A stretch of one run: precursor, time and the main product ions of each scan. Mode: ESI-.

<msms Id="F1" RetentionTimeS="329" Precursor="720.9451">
<mz>474.9243 228.0794 497.0430 497.0618 141.0188 393.0730 415.0569 434.9446 556.9453 305.0345 310.0960 311.0841 392.1013 412.9840 415.0340 475.0560 497.0117 516.9299 579.0463 598.9506</mz>
<rel>100 75 75 75 50 50 50 50 50 25 25 25 25 25 25 25 25 25 25 25</rel>
</msms>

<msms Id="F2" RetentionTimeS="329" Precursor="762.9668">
<mz>598.9334 516.9459 434.9534 680.9521 141.0155 305.0075 599.9552 59.0090 142.0201 387.0206 436.0501 497.0117 539.1139</mz>
<rel>100 56 31 28 18 9 9 4 4 4 4 4 4</rel>
</msms>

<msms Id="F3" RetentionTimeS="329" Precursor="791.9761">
<mz>141.0188 59.0122 223.0149 282.9691 448.0501 516.9492 116.9771 299.0078 305.0149 366.0577 387.0150 410.9705 434.9622 462.9995 464.0129 516.9779 530.0498 598.9163 598.9644</mz>
<rel>100 21 14 14 14 14 7 7 7 7 7 7 7 7 7 7 7 7 7</rel>
</msms>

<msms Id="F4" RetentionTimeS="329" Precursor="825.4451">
<mz>825.4470 141.0171 223.0212 305.0099 454.0723 498.0616 598.9334 662.0405 680.9411 744.0799 792.4063</mz>
<rel>100 10 2 2 2 2 2 2 2 2 2</rel>
</msms>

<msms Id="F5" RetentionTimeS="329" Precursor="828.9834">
<mz>825.4389 141.0188 469.0267 387.0206 305.0173 223.0254 387.0399 402.9995 59.0176 551.0319 826.4363 143.0199 410.9847 417.0431 468.9354 484.9935 499.0311 550.9528 551.0022 566.9111 633.0405 664.9360</mz>
<rel>100 48 38 33 26 20 20 20 13 13 13 7 7 7 7 7 7 7 7 7 7 7</rel>
</msms>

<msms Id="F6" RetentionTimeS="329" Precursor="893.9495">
<mz>469.0236 305.0222 387.0288 141.0138 551.0385 633.0264 551.0022 223.0212 566.0081 567.0215 632.9945 59.0155 388.0163 468.9901 670.0401 238.9978 306.0219 318.9874 320.0474 400.9936 401.9930 410.9876</mz>
<rel>100 78 68 51 34 28 22 17 17 17 17 11 11 11 11 6 6 6 6 6 6 6</rel>
</msms>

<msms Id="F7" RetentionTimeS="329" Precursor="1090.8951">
<mz>1008.9734 926.9532 844.9466 762.9602 141.0171 927.9589 1008.8707 1009.9556 680.9448 1009.9824 223.0191 551.0187 845.9803</mz>
<rel>100 90 43 25 10 8 6 6 5 5 4 4 4</rel>
</msms>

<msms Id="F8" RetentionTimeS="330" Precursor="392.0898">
<mz>146.0860 228.0793 228.0963</mz>
<rel>100 9 9</rel>
</msms>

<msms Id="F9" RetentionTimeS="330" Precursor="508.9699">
<mz>141.0154 246.9768 223.0169 263.0134 181.0084 328.9848 59.0133 146.0860 285.0576</mz>
<rel>100 24 19 8 6 6 5 5 4</rel>
</msms>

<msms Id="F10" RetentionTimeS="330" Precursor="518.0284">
<mz>141.0171 190.0200 223.0169 108.0130 272.0221 285.0552 59.0111 59.0176 181.0065 246.9635 246.9812 263.0020 272.0384 305.0147 328.9695</mz>
<rel>100 66 22 11 7 7 4 4 4 4 4 4 4 4 4</rel>
</msms>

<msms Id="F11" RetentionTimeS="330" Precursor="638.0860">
<mz>141.0154 228.0814 190.0181 305.0245 392.0844 212.0504 223.0127 310.0786 411.9907 108.0159 143.9910 146.0809 190.0258 223.0358 272.0059 329.9821 333.0394 392.9112 393.0589 415.0510 474.1008 474.9272</mz>
<rel>100 78 23 18 18 12 12 12 12 6 6 6 6 6 6 6 6 6 6 6 6 6</rel>
</msms>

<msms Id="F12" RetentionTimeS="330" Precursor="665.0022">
<mz>141.0188 305.0172 223.0148 228.0836 59.0165 516.9329 154.9948 239.1259 310.0934 337.0568 337.2245 386.9430 387.0149 410.9817 418.9533 474.9211 500.9726 501.2180 556.1760 598.9332 598.9607</mz>
<rel>100 69 41 41 28 28 14 14 14 14 14 14 14 14 14 14 14 14 14 14 14</rel>
</msms>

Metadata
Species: Homo sapiens
MS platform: ABI Sciex 6600 TripleTOF
Study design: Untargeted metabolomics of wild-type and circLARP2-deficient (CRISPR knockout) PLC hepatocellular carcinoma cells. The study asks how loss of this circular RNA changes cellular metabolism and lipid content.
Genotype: wild type
Strain: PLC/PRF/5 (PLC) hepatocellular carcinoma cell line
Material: Cultured cells
Sample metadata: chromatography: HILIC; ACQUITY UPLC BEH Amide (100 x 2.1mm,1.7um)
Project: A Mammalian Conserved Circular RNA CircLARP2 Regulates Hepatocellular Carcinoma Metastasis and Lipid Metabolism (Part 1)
